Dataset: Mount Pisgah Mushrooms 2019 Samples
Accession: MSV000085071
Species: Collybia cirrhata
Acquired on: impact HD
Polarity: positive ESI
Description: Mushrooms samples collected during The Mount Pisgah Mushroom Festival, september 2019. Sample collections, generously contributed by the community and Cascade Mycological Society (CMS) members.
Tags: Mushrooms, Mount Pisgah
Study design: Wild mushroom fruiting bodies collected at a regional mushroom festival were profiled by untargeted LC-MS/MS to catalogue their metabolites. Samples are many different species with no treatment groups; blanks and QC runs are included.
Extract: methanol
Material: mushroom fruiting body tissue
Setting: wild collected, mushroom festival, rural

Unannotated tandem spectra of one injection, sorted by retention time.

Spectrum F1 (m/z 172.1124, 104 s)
- 84.930 = 13
- 95.020 = 7
- 100.084 = 50
- 110.044 = 5
- 126.103 = 5
- 172.112 = 100

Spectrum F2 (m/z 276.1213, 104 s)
- 105.044 = 3
- 110.044 = 4
- 115.028 = 2
- 118.039 = 7
- 120.057 = 2
- 129.077 = 3
- 130.040 = 8
- 132.056 = 9
- 143.050 = 2
- 144.057 = 14
- 146.037 = 55
- 147.040 = 8
- 158.061 = 3
- 159.070 = 12
- 170.040 = 8
- 188.051 = 100
- 189.055 = 7
- 205.078 = 5

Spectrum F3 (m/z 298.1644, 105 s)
- 70.033 = 8
- 83.029 = 9
- 95.032 = 26
- 110.045 = 93
- 111.041 = 9
- 116.045 = 6
- 120.054 = 6
- 136.051 = 29
- 137.052 = 11
- 147.021 = 7
- 153.117 = 6
- 156.054 = 10
- 157.110 = 14
- 224.141 = 7
- 237.142 = 7
- 252.156 = 100
- 253.155 = 17
- 298.162 = 32

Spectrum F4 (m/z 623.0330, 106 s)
- 269.923 = 5
- 289.931 = 6
- 331.945 = 11
- 351.951 = 9
- 393.965 = 20
- 413.969 = 12
- 415.965 = 11
- 455.981 = 15
- 457.980 = 4
- 475.988 = 19
- 477.984 = 35
- 540.004 = 93
- 541.006 = 8
- 558.016 = 28
- 623.032 = 100

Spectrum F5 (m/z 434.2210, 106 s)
- 86.066 = 4
- 110.045 = 3
- 130.040 = 2
- 132.058 = 3
- 147.021 = 8
- 159.069 = 2
- 173.108 = 2
- 184.034 = 3
- 213.013 = 2
- 218.102 = 8
- 227.072 = 3
- 302.174 = 100
- 303.178 = 24
- 304.178 = 3
- 313.131 = 3
- 434.222 = 22

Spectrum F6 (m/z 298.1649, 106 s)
- 86.066 = 8
- 92.030 = 4
- 93.016 = 5
- 95.033 = 8
- 110.044 = 64
- 116.044 = 7
- 119.025 = 5
- 120.054 = 7
- 136.052 = 21
- 137.054 = 16
- 141.078 = 5
- 147.021 = 9
- 156.054 = 8
- 157.110 = 10
- 237.144 = 10
- 252.156 = 100
- 253.158 = 13
- 298.163 = 27

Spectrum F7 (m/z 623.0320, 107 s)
- 125.966 = 4
- 289.930 = 5
- 289.995 = 4
- 331.943 = 9
- 351.954 = 5
- 393.962 = 13
- 413.973 = 10
- 415.967 = 12
- 455.983 = 17
- 457.982 = 4
- 475.987 = 16
- 477.985 = 26
- 540.004 = 81
- 541.006 = 11
- 558.015 = 27
- 623.031 = 100

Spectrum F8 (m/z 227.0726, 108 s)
- 84.050 = 12
- 93.043 = 8
- 108.031 = 23
- 110.042 = 21
- 121.040 = 14
- 127.978 = 10
- 133.028 = 36
- 134.037 = 39
- 135.035 = 9
- 142.980 = 8
- 143.003 = 43
- 148.052 = 30
- 149.060 = 100
- 167.005 = 20
- 170.998 = 56
- 172.004 = 8
- 180.080 = 11
- 184.033 = 31

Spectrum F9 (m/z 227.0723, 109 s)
- 91.025 = 11
- 106.037 = 9
- 108.030 = 29
- 110.044 = 8
- 113.939 = 8
- 117.031 = 11
- 120.054 = 10
- 121.037 = 10
- 133.026 = 29
- 134.034 = 56
- 143.002 = 19
- 144.058 = 8
- 148.053 = 31
- 149.060 = 100
- 167.007 = 20
- 171.001 = 47
- 184.032 = 55
- 227.071 = 11

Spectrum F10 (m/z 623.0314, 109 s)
- 289.931 = 6
- 331.944 = 9
- 351.949 = 7
- 373.959 = 4
- 393.965 = 18
- 413.972 = 9
- 415.966 = 11
- 455.982 = 14
- 457.979 = 4
- 475.989 = 14
- 477.986 = 35
- 478.986 = 5
- 540.003 = 84
- 541.006 = 8
- 558.016 = 26
- 623.032 = 100

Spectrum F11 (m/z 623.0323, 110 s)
- 269.924 = 4
- 289.930 = 6
- 290.915 = 4
- 331.942 = 10
- 351.951 = 8
- 393.964 = 18
- 413.971 = 12
- 415.966 = 14
- 455.982 = 19
- 457.981 = 5
- 475.989 = 24
- 477.986 = 36
- 540.003 = 94
- 541.004 = 10
- 558.014 = 29
- 623.031 = 100

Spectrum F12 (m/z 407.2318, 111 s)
- 86.068 = 14
- 120.057 = 10
- 136.051 = 14
- 164.087 = 34
- 194.100 = 16
- 196.115 = 34
- 210.093 = 10
- 212.110 = 25
- 230.085 = 10
- 230.123 = 100
- 231.125 = 13
- 277.180 = 15
- 323.186 = 87
- 324.191 = 14
- 353.196 = 19
- 371.208 = 20
- 372.215 = 11
- 389.226 = 19

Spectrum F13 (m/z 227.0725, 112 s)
- 79.025 = 8
- 103.024 = 8
- 105.041 = 21
- 108.032 = 19
- 110.045 = 8
- 117.031 = 21
- 121.037 = 12
- 127.981 = 11
- 128.037 = 8
- 133.027 = 26
- 134.036 = 64
- 143.003 = 24
- 148.052 = 32
- 149.061 = 100
- 155.005 = 8
- 167.004 = 30
- 171.001 = 50
- 184.032 = 51

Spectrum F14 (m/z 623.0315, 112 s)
- 289.932 = 5
- 331.943 = 7
- 351.950 = 4
- 393.962 = 13
- 413.971 = 8
- 415.968 = 11
- 455.981 = 12
- 475.987 = 18
- 477.983 = 29
- 540.003 = 78
- 541.009 = 7
- 558.015 = 24
- 623.031 = 100

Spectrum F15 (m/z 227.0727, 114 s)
- 107.057 = 7
- 108.031 = 23
- 109.038 = 10
- 117.031 = 11
- 120.053 = 7
- 127.976 = 12
- 133.029 = 28
- 134.036 = 54
- 136.966 = 8
- 143.002 = 32
- 148.052 = 21
- 149.060 = 100
- 150.057 = 7
- 167.005 = 23
- 167.048 = 8
- 169.009 = 7
- 171.000 = 57
- 184.032 = 42

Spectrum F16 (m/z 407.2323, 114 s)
- 86.066 = 22
- 136.051 = 21
- 164.086 = 87
- 165.089 = 13
- 168.078 = 17
- 194.097 = 15
- 196.115 = 37
- 210.094 = 20
- 212.110 = 46
- 230.122 = 100
- 231.125 = 20
- 258.118 = 17
- 323.186 = 79
- 324.189 = 28
- 353.198 = 32
- 371.208 = 37
- 372.212 = 13
- 389.218 = 14

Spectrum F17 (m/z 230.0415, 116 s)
- 103.026 = 5
- 108.030 = 19
- 117.031 = 12
- 118.039 = 8
- 121.040 = 4
- 133.028 = 23
- 134.036 = 43
- 143.002 = 20
- 145.000 = 7
- 148.053 = 29
- 149.060 = 100
- 155.004 = 6
- 167.004 = 18
- 169.003 = 8
- 171.000 = 45
- 172.999 = 7
- 184.032 = 41
- 186.029 = 7

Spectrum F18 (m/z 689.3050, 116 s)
- 172.121 = 12
- 262.042 = 5
- 280.045 = 7
- 319.096 = 8
- 336.126 = 6
- 407.203 = 11
- 408.185 = 8
- 425.212 = 100
- 426.212 = 30
- 427.210 = 5
- 521.234 = 5
- 539.251 = 5
- 557.259 = 41
- 558.257 = 13
- 559.266 = 6
- 654.288 = 7
- 671.292 = 7
- 689.302 = 42

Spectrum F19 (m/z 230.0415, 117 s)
- 103.027 = 5
- 108.029 = 21
- 117.032 = 18
- 118.040 = 6
- 133.028 = 32
- 134.036 = 51
- 143.002 = 52
- 145.000 = 8
- 148.053 = 36
- 149.060 = 100
- 150.064 = 10
- 155.002 = 7
- 167.004 = 21
- 169.002 = 10
- 171.000 = 54
- 172.996 = 11
- 184.032 = 59
- 186.030 = 8

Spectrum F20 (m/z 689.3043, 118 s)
- 157.030 = 5
- 172.124 = 11
- 318.113 = 6
- 319.099 = 9
- 337.107 = 6
- 407.199 = 12
- 408.194 = 7
- 425.212 = 100
- 425.710 = 5
- 426.217 = 27
- 503.227 = 5
- 521.242 = 10
- 557.260 = 65
- 558.264 = 20
- 653.288 = 7
- 654.289 = 7
- 671.297 = 11
- 689.301 = 42

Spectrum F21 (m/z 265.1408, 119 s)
- 70.033 = 3
- 72.049 = 15
- 84.998 = 44
- 93.042 = 3
- 103.027 = 14
- 105.005 = 17
- 110.045 = 3
- 116.044 = 16
- 120.055 = 100
- 121.057 = 7
- 130.040 = 9
- 132.020 = 8
- 144.078 = 7
- 157.054 = 7
- 158.039 = 13
- 166.064 = 8
- 175.066 = 10
- 207.047 = 4

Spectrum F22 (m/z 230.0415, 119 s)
- 108.029 = 22
- 117.031 = 12
- 118.039 = 7
- 133.027 = 30
- 134.036 = 54
- 143.002 = 46
- 145.000 = 12
- 148.053 = 36
- 149.060 = 100
- 150.064 = 9
- 155.003 = 6
- 167.005 = 31
- 169.006 = 7
- 171.000 = 60
- 172.997 = 15
- 184.032 = 61
- 186.028 = 10
- 187.104 = 10

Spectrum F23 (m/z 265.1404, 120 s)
- 70.033 = 3
- 72.049 = 15
- 77.008 = 3
- 84.999 = 39
- 103.026 = 11
- 105.006 = 9
- 116.044 = 16
- 120.055 = 100
- 121.059 = 7
- 130.041 = 10
- 132.020 = 6
- 144.078 = 4
- 153.079 = 2
- 157.054 = 11
- 158.038 = 13
- 166.064 = 6
- 175.066 = 8
- 207.046 = 3

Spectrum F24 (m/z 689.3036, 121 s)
- 172.124 = 11
- 280.051 = 4
- 319.098 = 11
- 336.123 = 4
- 337.108 = 7
- 407.202 = 12
- 408.189 = 11
- 425.212 = 100
- 426.215 = 30
- 427.217 = 5
- 467.218 = 4
- 491.236 = 9
- 503.224 = 4
- 539.246 = 4
- 557.260 = 57
- 558.258 = 21
- 653.294 = 7
- 689.305 = 46

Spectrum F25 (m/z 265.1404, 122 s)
- 70.032 = 4
- 72.049 = 19
- 84.998 = 41
- 93.040 = 3
- 103.027 = 12
- 105.007 = 8
- 110.046 = 2
- 116.044 = 17
- 120.055 = 100
- 121.057 = 8
- 130.040 = 7
- 132.021 = 6
- 144.078 = 4
- 157.053 = 10
- 158.038 = 10
- 166.063 = 6
- 175.066 = 7
- 207.047 = 3

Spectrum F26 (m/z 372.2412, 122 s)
- 110.043 = 8
- 112.050 = 6
- 116.043 = 6
- 129.077 = 5
- 168.079 = 9
- 183.130 = 24
- 201.108 = 5
- 209.110 = 7
- 211.124 = 29
- 229.104 = 5
- 229.139 = 5
- 255.119 = 13
- 269.134 = 8
- 273.167 = 9
- 313.163 = 8
- 324.182 = 15
- 370.192 = 13
- 372.241 = 100

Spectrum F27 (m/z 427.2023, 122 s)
- 86.066 = 17
- 120.057 = 16
- 150.068 = 77
- 155.095 = 17
- 180.084 = 23
- 216.105 = 100
- 217.108 = 17
- 244.078 = 19
- 262.036 = 48
- 280.048 = 73
- 281.049 = 18
- 319.095 = 43
- 343.154 = 88
- 344.156 = 33
- 373.165 = 21
- 391.178 = 30
- 407.199 = 29
- 425.212 = 34

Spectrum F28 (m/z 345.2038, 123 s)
- 72.049 = 13
- 86.066 = 68
- 87.025 = 12
- 116.044 = 24
- 127.061 = 26
- 141.079 = 46
- 142.062 = 12
- 152.048 = 14
- 155.095 = 26
- 169.074 = 26
- 183.093 = 26
- 186.101 = 47
- 187.088 = 27
- 200.119 = 25
- 280.050 = 14
- 286.152 = 100
- 287.154 = 15
- 319.102 = 13

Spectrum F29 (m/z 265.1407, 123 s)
- 70.033 = 5
- 72.049 = 14
- 84.999 = 41
- 86.002 = 3
- 103.025 = 14
- 104.030 = 3
- 105.007 = 9
- 116.045 = 17
- 120.055 = 100
- 121.058 = 10
- 130.040 = 7
- 132.020 = 7
- 144.078 = 3
- 157.053 = 7
- 158.038 = 10
- 166.064 = 7
- 175.066 = 7
- 207.046 = 4

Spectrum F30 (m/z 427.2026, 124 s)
- 86.066 = 20
- 120.055 = 20
- 150.069 = 61
- 166.063 = 12
- 180.083 = 15
- 198.094 = 39
- 216.106 = 72
- 244.082 = 17
- 262.037 = 27
- 280.049 = 37
- 292.106 = 13
- 319.098 = 32
- 343.156 = 100
- 344.157 = 22
- 373.171 = 18
- 391.178 = 22
- 407.201 = 30
- 425.212 = 41

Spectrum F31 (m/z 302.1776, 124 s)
- 72.049 = 7
- 85.046 = 6
- 86.066 = 14
- 116.043 = 8
- 119.024 = 6
- 120.056 = 4
- 143.093 = 4
- 144.055 = 4
- 146.036 = 8
- 147.021 = 100
- 148.025 = 7
- 156.126 = 6
- 157.112 = 7
- 159.070 = 5
- 188.051 = 24
- 205.081 = 3
- 218.100 = 20
- 302.174 = 62

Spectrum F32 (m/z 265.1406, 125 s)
- 70.033 = 4
- 72.049 = 18
- 84.998 = 31
- 86.002 = 3
- 103.026 = 10
- 105.006 = 9
- 116.044 = 16
- 120.055 = 100
- 121.058 = 8
- 130.039 = 4
- 132.020 = 3
- 144.078 = 3
- 157.053 = 7
- 158.038 = 6
- 166.065 = 6
- 175.066 = 5

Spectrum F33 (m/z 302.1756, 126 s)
- 70.032 = 6
- 72.049 = 6
- 85.046 = 7
- 86.067 = 13
- 116.045 = 5
- 119.022 = 8
- 143.095 = 5
- 144.056 = 4
- 146.038 = 11
- 147.021 = 100
- 148.024 = 8
- 156.126 = 7
- 157.111 = 5
- 159.070 = 12
- 188.051 = 21
- 218.100 = 22
- 219.104 = 4
- 302.174 = 65

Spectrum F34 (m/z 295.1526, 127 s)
- 86.065 = 2
- 91.025 = 18
- 118.039 = 2
- 119.023 = 24
- 136.051 = 100
- 137.055 = 8

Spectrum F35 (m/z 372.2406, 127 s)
- 86.066 = 5
- 110.043 = 14
- 112.048 = 4
- 116.044 = 5
- 129.076 = 6
- 156.054 = 4
- 168.081 = 7
- 183.129 = 30
- 201.105 = 6
- 211.127 = 24
- 255.119 = 5
- 269.132 = 5
- 283.115 = 4
- 313.165 = 6
- 324.181 = 27
- 325.182 = 5
- 370.189 = 18
- 372.240 = 100

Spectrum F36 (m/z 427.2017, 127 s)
- 150.069 = 69
- 151.072 = 14
- 180.081 = 20
- 182.097 = 29
- 198.094 = 32
- 216.105 = 67
- 217.106 = 16
- 244.081 = 19
- 262.034 = 28
- 280.047 = 47
- 292.107 = 14
- 319.099 = 29
- 343.155 = 100
- 344.158 = 20
- 373.167 = 21
- 391.178 = 22
- 407.199 = 19
- 425.212 = 34

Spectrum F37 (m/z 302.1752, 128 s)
- 72.049 = 10
- 85.045 = 6
- 86.066 = 19
- 110.045 = 7
- 116.045 = 6
- 119.023 = 9
- 143.093 = 10
- 144.058 = 10
- 146.036 = 14
- 147.021 = 100
- 148.024 = 11
- 156.126 = 9
- 157.109 = 9
- 158.095 = 5
- 159.069 = 21
- 188.050 = 32
- 218.100 = 28
- 302.174 = 63

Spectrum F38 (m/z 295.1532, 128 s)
- 91.025 = 19
- 119.022 = 22
- 120.054 = 3
- 136.051 = 100
- 137.054 = 7

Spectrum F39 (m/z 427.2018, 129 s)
- 150.068 = 76
- 166.064 = 11
- 180.081 = 18
- 182.096 = 11
- 198.094 = 17
- 216.106 = 77
- 217.107 = 15
- 244.082 = 16
- 262.036 = 35
- 280.048 = 44
- 292.107 = 10
- 319.096 = 32
- 343.155 = 100
- 344.159 = 22
- 373.166 = 23
- 391.179 = 24
- 407.205 = 13
- 425.211 = 35

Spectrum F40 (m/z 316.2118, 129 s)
- 72.049 = 100
- 84.014 = 17
- 86.067 = 70
- 96.015 = 21
- 116.044 = 30
- 124.050 = 15
- 128.082 = 15
- 152.084 = 73
- 159.091 = 79
- 171.128 = 73
- 173.108 = 70
- 198.093 = 74
- 199.096 = 17
- 213.141 = 23
- 217.136 = 31
- 226.089 = 35
- 231.131 = 16
- 241.136 = 22

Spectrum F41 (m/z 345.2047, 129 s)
- 72.049 = 8
- 86.067 = 40
- 127.061 = 12
- 132.077 = 8
- 141.079 = 24
- 152.050 = 8
- 155.095 = 10
- 169.075 = 13
- 183.093 = 10
- 186.101 = 22
- 187.086 = 10
- 200.119 = 13
- 201.103 = 9
- 262.034 = 7
- 280.046 = 14
- 286.152 = 100
- 287.156 = 14
- 319.095 = 7

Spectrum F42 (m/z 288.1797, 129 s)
- 70.033 = 11
- 72.049 = 51
- 86.066 = 84
- 107.022 = 12
- 110.037 = 14
- 116.046 = 34
- 124.050 = 12
- 129.077 = 100
- 132.076 = 21
- 143.095 = 55
- 147.054 = 10
- 156.058 = 18
- 170.061 = 15
- 175.095 = 12
- 183.130 = 50
- 211.127 = 44
- 225.153 = 10
- 228.110 = 18

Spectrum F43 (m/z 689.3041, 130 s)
- 172.123 = 8
- 254.070 = 4
- 318.113 = 5
- 319.096 = 10
- 407.202 = 16
- 408.193 = 5
- 425.211 = 100
- 426.215 = 24
- 427.219 = 5
- 503.225 = 6
- 521.236 = 5
- 539.243 = 5
- 557.258 = 54
- 558.261 = 22
- 653.284 = 6
- 654.284 = 4
- 671.294 = 5
- 689.304 = 37

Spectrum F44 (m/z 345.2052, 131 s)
- 72.049 = 9
- 86.067 = 15
- 116.045 = 6
- 127.062 = 10
- 132.076 = 7
- 141.078 = 16
- 142.062 = 10
- 152.047 = 7
- 155.097 = 6
- 169.076 = 11
- 183.093 = 7
- 186.101 = 24
- 187.089 = 13
- 201.105 = 8
- 262.035 = 10
- 280.049 = 10
- 286.152 = 100
- 287.156 = 18

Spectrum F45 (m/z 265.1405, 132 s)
- 70.033 = 4
- 72.049 = 23
- 84.998 = 46
- 86.002 = 2
- 103.027 = 10
- 105.006 = 11
- 116.044 = 17
- 120.055 = 100
- 121.058 = 8
- 130.040 = 6
- 132.019 = 3
- 144.079 = 2
- 157.053 = 7
- 158.038 = 8
- 166.065 = 6
- 175.066 = 7
- 207.046 = 4

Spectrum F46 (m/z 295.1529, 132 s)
- 86.067 = 2
- 91.025 = 18
- 119.023 = 19
- 120.055 = 3
- 136.051 = 100
- 137.055 = 7

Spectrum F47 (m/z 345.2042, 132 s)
- 72.049 = 8
- 86.066 = 23
- 116.044 = 7
- 127.061 = 17
- 132.077 = 9
- 141.078 = 20
- 142.063 = 12
- 152.047 = 10
- 155.094 = 7
- 169.075 = 15
- 183.093 = 10
- 186.102 = 31
- 187.089 = 21
- 201.105 = 9
- 262.037 = 14
- 280.046 = 14
- 286.152 = 100
- 287.156 = 15

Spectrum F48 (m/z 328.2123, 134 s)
- 70.033 = 32
- 72.049 = 17
- 86.066 = 100
- 91.025 = 7
- 110.044 = 33
- 116.044 = 86
- 119.024 = 10
- 120.056 = 17
- 125.021 = 13
- 129.076 = 10
- 136.051 = 33
- 156.054 = 13
- 173.109 = 12
- 183.130 = 16
- 185.145 = 76
- 213.140 = 7
- 215.121 = 24
- 229.137 = 8

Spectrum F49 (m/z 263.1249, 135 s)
- 70.033 = 7
- 84.998 = 30
- 93.040 = 2
- 103.026 = 10
- 105.007 = 9
- 116.044 = 24
- 120.055 = 100
- 121.058 = 7
- 123.018 = 2
- 130.040 = 10
- 132.020 = 6
- 144.078 = 3
- 157.054 = 13
- 158.038 = 15
- 175.066 = 14
- 207.047 = 4

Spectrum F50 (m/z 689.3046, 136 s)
- 172.124 = 8
- 319.098 = 11
- 390.177 = 5
- 407.201 = 12
- 408.197 = 8
- 425.212 = 100
- 426.215 = 30
- 427.218 = 5
- 503.221 = 5
- 521.238 = 6
- 539.248 = 6
- 557.258 = 58
- 558.262 = 24
- 599.273 = 5
- 653.284 = 8
- 654.286 = 5
- 671.293 = 7
- 689.306 = 45

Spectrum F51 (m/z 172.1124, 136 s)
- 77.007 = 4
- 84.929 = 4
- 84.999 = 3
- 100.083 = 83
- 101.086 = 5
- 109.036 = 3
- 117.042 = 4
- 126.104 = 4
- 130.041 = 6
- 137.071 = 3
- 157.052 = 4
- 170.045 = 3
- 170.100 = 3
- 172.112 = 100

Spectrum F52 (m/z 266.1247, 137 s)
- 84.998 = 100
- 86.002 = 3
- 103.027 = 3
- 104.031 = 3
- 105.006 = 25
- 110.045 = 3
- 116.044 = 5
- 117.048 = 6
- 120.054 = 28
- 121.058 = 27
- 123.019 = 4
- 130.040 = 3
- 144.079 = 11
- 158.057 = 4
- 159.041 = 5
- 176.072 = 4
- 207.048 = 9
- 266.123 = 8

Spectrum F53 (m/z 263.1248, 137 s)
- 70.033 = 6
- 84.998 = 11
- 103.027 = 12
- 105.007 = 2
- 116.044 = 25
- 120.055 = 100
- 121.058 = 7
- 130.040 = 9
- 132.020 = 4
- 157.054 = 11
- 158.038 = 13
- 175.065 = 11

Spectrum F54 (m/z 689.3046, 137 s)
- 172.123 = 10
- 280.047 = 5
- 319.098 = 11
- 337.110 = 6
- 407.201 = 15
- 408.193 = 7
- 425.212 = 100
- 426.216 = 30
- 427.218 = 4
- 503.225 = 6
- 521.237 = 7
- 539.247 = 6
- 557.258 = 58
- 558.261 = 22
- 653.283 = 9
- 654.285 = 5
- 671.292 = 7
- 689.304 = 45

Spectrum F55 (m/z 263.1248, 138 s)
- 70.033 = 5
- 84.999 = 2
- 103.026 = 12
- 116.044 = 25
- 120.055 = 100
- 121.058 = 7
- 130.040 = 6
- 132.020 = 3
- 157.054 = 8
- 158.038 = 8
- 175.066 = 7

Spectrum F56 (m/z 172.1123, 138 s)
- 60.048 = 3
- 70.032 = 4
- 80.018 = 3
- 81.042 = 2
- 84.999 = 3
- 85.035 = 4
- 95.022 = 3
- 97.034 = 3
- 98.974 = 3
- 100.084 = 56
- 101.088 = 3
- 121.993 = 3
- 128.033 = 3
- 130.042 = 4
- 132.018 = 3
- 149.988 = 2
- 163.053 = 2
- 172.113 = 100

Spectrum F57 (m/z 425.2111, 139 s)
- 86.067 = 15
- 136.052 = 17
- 213.107 = 16
- 215.122 = 18
- 254.067 = 15
- 262.036 = 69
- 263.039 = 13
- 264.110 = 14
- 280.048 = 100
- 281.051 = 20
- 318.114 = 16
- 319.097 = 69
- 320.101 = 19
- 337.108 = 18
- 341.140 = 12
- 407.202 = 44
- 408.188 = 23
- 425.211 = 70

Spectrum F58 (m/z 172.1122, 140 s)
- 86.030 = 2
- 87.983 = 3
- 89.041 = 2
- 95.022 = 2
- 100.084 = 43
- 105.019 = 4
- 113.032 = 4
- 126.065 = 3
- 157.058 = 3
- 172.112 = 100

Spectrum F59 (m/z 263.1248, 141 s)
- 70.033 = 6
- 93.041 = 3
- 103.027 = 12
- 116.044 = 26
- 120.055 = 100
- 121.058 = 8
- 130.041 = 7
- 132.020 = 4
- 157.054 = 9
- 158.038 = 10
- 175.066 = 8

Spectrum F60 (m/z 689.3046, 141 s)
- 172.123 = 7
- 318.112 = 4
- 319.097 = 9
- 337.109 = 6
- 407.201 = 16
- 408.191 = 7
- 425.212 = 100
- 426.215 = 31
- 427.218 = 4
- 503.227 = 6
- 521.237 = 6
- 539.248 = 5
- 557.259 = 58
- 558.261 = 20
- 599.269 = 4
- 653.283 = 7
- 671.293 = 6
- 689.304 = 43
